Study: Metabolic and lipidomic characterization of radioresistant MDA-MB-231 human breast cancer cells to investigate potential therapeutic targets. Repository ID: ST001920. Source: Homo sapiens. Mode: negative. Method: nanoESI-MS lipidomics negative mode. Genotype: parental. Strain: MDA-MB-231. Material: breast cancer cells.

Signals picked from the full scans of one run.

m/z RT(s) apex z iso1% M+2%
596.2 69 5.4e3 - - -
806.6 69 3.6e3 - - -
805.1 69 2.7e3 - - -
1014.6 69 2.3e3 - - -
600.3 69 2.3e3 - - -
1069.0 69 2.2e3 - - -
831.4 69 3.3e3 - - -
510.1 69 3.1e3 - - -
774.5 69 2.9e3 - - -
776.6 69 2.8e3 - - -
864.9 69 2.4e3 - - -
619.2 69 2.3e3 - - -
581.1 69 3.7e3 - - -
552.1 69 3.5e3 - - -
580.3 69 3.5e3 - - -
598.2 69 2.8e3 - - -
862.6 69 2.5e3 - - -
623.4 69 2.5e3 - - -
550.5 69 2.4e3 - - -
620.0 69 2.4e3 - - -
766.5 69 2.4e3 - - -
802.5 69 2.3e3 - - -
836.7 69 4.1e3 - - -
819.5 69 3.3e3 - - -
716.6 69 2.8e3 - - -
597.5 69 2.5e3 - - -
588.8 70 3.7e3 - - -
784.6 70 3.3e3 - - -
762.3 70 2.9e3 1 69 -
548.7 70 2.5e3 - - -
1087.3 70 2.3e3 1 90 -
523.1 70 2.2e3 - - -
557.0 70 4.3e3 - - -
551.4 70 3.0e3 - - -
579.2 70 2.9e3 - - -
804.3 70 2.6e3 - - -
744.6 70 2.5e3 - - -
617.4 70 2.3e3 - - -
986.6 70 2.2e3 - - -
1039.0 70 2.2e3 - - -
832.9 70 2.2e3 - - -
611.1 70 5.4e3 - - -
511.4 70 4.8e3 - - -
806.8 70 3.8e3 - - -
1066.5 70 2.7e3 - - -
581.8 70 2.6e3 - - -
791.4 70 2.6e3 - - -
578.1 70 4.6e3 - - -
596.5 70 3.6e3 - - -
864.6 70 3.3e3 - - -
511.2 70 5.5e3 - - -
761.1 70 4.7e3 - - -
809.1 70 3.8e3 - - -
888.8 70 3.7e3 - - -
775.6 70 3.4e3 - - -
581.5 70 2.8e3 - - -
844.7 70 2.6e3 - - -
596.1 70 6.3e3 - - -
568.1 70 5.0e3 - - -
615.1 70 2.9e3 - - -
832.3 70 2.3e3 - - -
549.5 70 2.2e3 - - -
1054.7 70 2.1e3 - - -
789.3 70 5.6e3 1 71 -
612.3 70 4.4e3 - - -
836.4 70 3.8e3 - - -
534.1 70 3.5e3 - - -
1065.9 70 2.8e3 - - -
773.6 70 2.3e3 - - -
630.6 70 2.1e3 - - -
582.4 70 5.6e3 - - -
718.6 70 4.4e3 - - -
558.2 70 3.3e3 - - -
618.2 70 2.8e3 - - -
605.9 70 2.7e3 - - -
611.0 71 5.6e3 - - -
592.2 71 4.4e3 - - -
913.6 71 2.5e3 - - -
746.6 71 2.4e3 - - -
1092.6 71 2.2e3 - - -
538.7 71 6.0e3 - - -
612.0 71 4.9e3 - - -
749.5 71 2.8e3 - - -
598.1 71 2.7e3 - - -
583.4 71 4.9e3 - - -
576.2 71 3.4e3 - - -
576.1 71 3.2e3 - - -
626.5 71 2.7e3 - - -
600.0 71 2.6e3 - - -
1088.8 71 2.1e3 - - -
594.7 71 3.9e3 - - -
1035.6 71 2.2e3 - - -
759.5 71 5.0e3 - - -
533.0 71 3.1e3 - - -
511.9 71 2.5e3 - - -
820.6 71 2.3e3 - - -
809.5 71 3.6e3 - - -
606.9 71 4.8e3 - - -
776.5 71 4.2e3 - - -
759.1 71 3.8e3 - - -
805.7 71 3.1e3 - - -
597.4 71 3.0e3 - - -
1066.3 71 2.7e3 - - -
1038.7 71 2.5e3 1 82 -
810.5 71 3.3e3 - - -
510.4 71 3.2e3 - - -
632.1 71 2.8e3 - - -
600.3 71 2.5e3 - - -
1092.0 71 2.3e3 - - -
1038.7 71 2.2e3 1 92 -
567.1 72 4.4e3 - - -
590.1 72 3.6e3 - - -
836.8 72 3.3e3 - - -
792.6 72 2.5e3 - - -
1085.9 72 2.4e3 - - -
791.5 72 2.2e3 - - -
592.0 72 4.4e3 - - -
889.6 72 3.7e3 1 66 -
719.6 72 3.2e3 1 65 -
775.6 72 3.1e3 - - -
577.1 72 2.8e3 - - -
865.7 72 2.1e3 - - -
807.8 72 5.3e3 - - -
818.4 72 4.3e3 1 67 -
812.6 72 2.5e3 1 82 -
732.4 72 2.2e3 - - -
748.6 72 6.0e3 1 46 -
596.2 72 5.9e3 - - -
615.8 72 4.9e3 - - -
834.5 72 3.7e3 - - -
821.6 72 3.0e3 1 57 -
1014.4 72 2.5e3 - - -
834.1 72 2.2e3 - - -
791.3 72 2.1e3 - - -
862.6 72 3.2e3 - - -
569.2 72 3.2e3 - - -
832.3 72 3.1e3 - - -
810.7 72 2.8e3 - - -
806.3 72 2.5e3 - - -
579.0 72 2.5e3 - - -
1090.2 72 2.3e3 - - -
587.4 72 5.2e3 - - -
758.2 72 4.6e3 - - -
833.6 72 3.6e3 - - -
1038.7 72 3.1e3 - - -
883.6 72 2.8e3 - - -
589.7 72 2.6e3 - - -
553.2 72 2.4e3 - - -
789.5 72 6.0e3 1 68 -
718.6 72 4.2e3 - - -
580.4 72 3.5e3 - - -
1067.8 72 2.6e3 - - -
592.9 72 2.3e3 - - -
608.1 72 6.0e3 - - -
816.5 72 2.7e3 - - -
766.8 72 2.3e3 - - -
538.0 73 6.0e3 - - -
606.9 73 4.8e3 - - -
560.0 73 4.7e3 - - -
640.0 73 3.4e3 - - -
1062.5 73 2.6e3 - - -
862.5 73 2.5e3 - - -
813.6 73 2.2e3 - - -
631.3 73 2.2e3 - - -
837.6 73 2.9e3 - - -
642.1 73 2.4e3 - - -
776.6 73 4.0e3 - - -
783.7 73 3.1e3 - - -
626.2 73 2.7e3 - - -
635.0 73 2.6e3 - - -
807.5 73 5.3e3 - - -
818.4 73 3.8e3 - - -
590.1 73 3.8e3 - - -
534.0 73 3.2e3 - - -
1089.7 73 2.5e3 - - -
640.9 73 2.4e3 - - -
648.4 73 2.3e3 - - -
762.3 73 2.2e3 - - -
649.0 73 2.1e3 - - -
511.0 73 5.6e3 - - -
595.2 73 4.9e3 - - -
812.3 73 2.9e3 - - -
583.5 73 4.7e3 - - -
836.5 73 4.4e3 - - -
613.9 73 3.6e3 - - -
540.1 73 3.3e3 - - -
630.2 73 2.5e3 - - -
1063.6 73 2.3e3 - - -
1068.8 73 2.1e3 - - -
750.5 73 2.5e3 - - -
568.2 73 5.5e3 - - -
888.7 73 3.5e3 - - -
1068.4 73 3.4e3 - - -
721.5 73 2.3e3 - - -
612.1 74 4.9e3 - - -
510.3 74 3.6e3 - - -
617.1 74 3.1e3 - - -
606.2 74 3.0e3 - - -
610.7 74 6.3e3 - - -
632.0 74 3.0e3 - - -
791.5 74 2.9e3 - - -
819.4 74 2.4e3 - - -
777.5 74 2.4e3 - - -
1086.7 74 2.1e3 - - -
631.0 74 3.0e3 - - -
844.4 74 2.3e3 - - -
575.4 74 2.1e3 - - -
609.6 74 4.1e3 - - -
534.1 74 4.1e3 - - -
557.3 74 4.0e3 - - -
722.6 74 2.9e3 - - -
553.2 74 2.6e3 - - -
812.5 74 2.3e3 - - -
539.1 74 6.0e3 - - -
610.4 74 5.7e3 - - -
616.1 74 5.3e3 - - -
593.5 74 3.6e3 - - -
775.6 74 2.8e3 - - -
1042.6 74 2.2e3 - - -
863.7 74 5.8e3 - - -
616.3 74 4.3e3 - - -
861.6 74 4.3e3 - - -
613.1 74 4.0e3 - - -
550.1 74 3.4e3 - - -
819.4 74 3.1e3 - - -
790.0 74 2.6e3 - - -
1014.6 74 2.4e3 1 65 -
785.0 74 3.7e3 - - -
834.5 74 3.4e3 - - -
804.5 74 2.2e3 - - -
592.2 75 3.9e3 - - -
889.6 75 3.3e3 - - -
588.6 75 2.9e3 - - -
512.0 75 2.7e3 - - -
634.3 75 2.6e3 - - -
762.7 75 2.5e3 - - -
1036.6 75 2.2e3 - - -
558.0 75 4.1e3 - - -
617.9 75 3.2e3 - - -
883.6 75 2.7e3 - - -
508.1 75 2.3e3 - - -
808.7 75 5.0e3 - - -
508.4 75 3.5e3 - - -
591.1 75 3.5e3 - - -
614.1 75 3.4e3 - - -
837.6 75 3.3e3 - - -
590.7 75 2.3e3 - - -
758.2 75 4.3e3 - - -
1040.7 75 3.6e3 - - -
552.2 75 3.4e3 - - -
719.8 75 3.1e3 - - -
599.8 75 2.9e3 - - -
745.6 75 2.5e3 - - -
1012.5 75 2.5e3 - - -
621.2 75 2.3e3 - - -
716.7 75 2.2e3 - - -
576.1 75 3.3e3 - - -
1067.0 75 3.0e3 - - -
832.2 75 2.7e3 - - -
552.6 75 2.2e3 - - -
565.8 75 5.3e3 - - -
861.7 75 4.4e3 1 43 -
611.8 75 4.4e3 - - -
718.6 75 4.0e3 - - -
819.5 75 4.0e3 - - -
805.5 75 3.9e3 - - -
889.7 75 3.5e3 1 44 -
540.2 75 3.5e3 - - -
1067.0 75 3.1e3 - - -
598.4 75 2.3e3 - - -
818.5 75 4.0e3 - - -
762.4 75 3.5e3 - - -
1040.2 75 2.8e3 - - -
635.0 75 2.5e3 - - -
838.5 75 2.2e3 - - -
835.7 75 5.8e3 - - -
567.2 75 4.6e3 - - -
1062.6 75 2.6e3 - - -
818.1 75 2.1e3 - - -
511.1 76 5.9e3 - - -
759.2 76 3.5e3 - - -
576.0 76 3.4e3 - - -
622.3 76 2.4e3 - - -
510.7 76 4.4e3 - - -
550.3 76 3.5e3 - - -
774.5 76 3.0e3 - - -
640.1 76 2.8e3 - - -
623.8 76 2.4e3 - - -
792.5 76 2.3e3 - - -
1038.7 76 2.3e3 - - -
859.6 76 2.2e3 - - -
630.3 76 2.2e3 - - -
861.6 76 3.5e3 - - -
1064.5 76 2.7e3 - - -
577.4 76 2.6e3 - - -
791.3 76 2.3e3 - - -
580.1 76 3.5e3 - - -
606.5 76 3.2e3 - - -
550.5 76 3.1e3 - - -
865.6 76 2.2e3 - - -
784.2 76 4.2e3 - - -
540.1 76 3.3e3 - - -
557.5 76 3.0e3 - - -
838.5 76 2.3e3 - - -
589.4 76 3.4e3 - - -
591.8 76 2.9e3 - - -
581.5 76 2.7e3 - - -
642.1 76 2.6e3 - - -
835.6 76 6.1e3 - - -
538.1 76 6.0e3 - - -
810.2 76 4.2e3 1 62 -
719.6 76 3.8e3 1 42 -
883.7 76 3.4e3 - - -
506.7 76 2.2e3 - - -
582.8 76 6.1e3 - - -
886.6 76 5.3e3 - - -
607.1 76 4.3e3 - - -
533.1 76 3.2e3 - - -
1067.7 76 2.6e3 - - -
844.5 76 2.5e3 1 69 -
1037.6 76 2.5e3 - - -
638.2 76 2.2e3 1 61 -
578.1 77 5.8e3 - - -
559.5 77 4.8e3 - - -
551.1 77 3.5e3 - - -
533.3 77 3.0e3 - - -
605.1 77 2.8e3 - - -
744.6 77 2.4e3 - - -
509.4 77 5.5e3 - - -
864.7 77 3.8e3 - - -
616.3 77 3.7e3 - - -
592.5 77 3.1e3 - - -
600.0 77 2.8e3 - - -
567.7 77 2.5e3 - - -
820.5 77 2.3e3 - - -
774.7 77 2.2e3 - - -
618.2 77 3.2e3 1 51 -
630.6 77 2.9e3 - - -
507.1 77 2.8e3 - - -
626.2 77 2.3e3 - - -
809.2 77 4.0e3 - - -
889.5 77 3.6e3 - - -
615.4 77 3.1e3 - - -
719.5 77 2.9e3 - - -
777.5 77 2.5e3 - - -
1014.5 77 2.2e3 - - -
805.6 77 2.9e3 - - -
816.4 77 2.7e3 - - -
579.8 77 2.7e3 - - -
834.4 77 3.4e3 - - -
1068.8 77 2.7e3 - - -
1038.4 77 2.6e3 - - -
764.5 77 2.2e3 - - -
785.0 77 5.4e3 - - -
567.0 77 5.1e3 - - -
617.1 77 4.2e3 - - -
807.1 77 3.6e3 - - -
581.0 77 3.6e3 - - -
597.1 77 3.6e3 - - -
862.6 77 2.7e3 - - -
1039.0 77 2.7e3 - - -
746.6 77 2.4e3 - - -
616.0 77 5.3e3 - - -
776.6 77 3.5e3 - - -
632.5 77 2.9e3 - - -
591.5 77 2.9e3 - - -
557.5 77 2.6e3 - - -
549.0 77 2.4e3 - - -
766.5 77 2.3e3 - - -
538.4 78 5.3e3 - - -
748.6 78 4.7e3 1 61 -
593.3 78 2.9e3 - - -
791.4 78 2.6e3 - - -
593.0 78 2.5e3 - - -
716.6 78 2.2e3 - - -
1068.4 78 2.2e3 - - -
1012.6 78 2.1e3 - - -
747.6 78 6.0e3 - - -
863.6 78 5.8e3 1 66 -
807.9 78 5.7e3 - - -
632.2 78 3.0e3 - - -
812.4 78 2.9e3 - - -
1013.7 78 2.6e3 - - -
773.8 78 2.6e3 - - -
507.2 78 2.6e3 - - -
1067.8 78 2.3e3 - - -
568.1 78 5.7e3 1 47 28
560.1 78 5.1e3 - - -
835.3 78 5.0e3 - - -
556.9 78 4.8e3 - - -
577.6 78 3.2e3 - - -
512.1 78 3.1e3 - - -
580.4 78 3.1e3 - - -
831.8 78 3.1e3 - - -
533.0 78 2.9e3 - - -
507.1 78 2.7e3 - - -
539.4 78 5.7e3 - - -
718.6 78 4.3e3 - - -
591.1 78 3.5e3 - - -
606.6 78 3.2e3 - - -
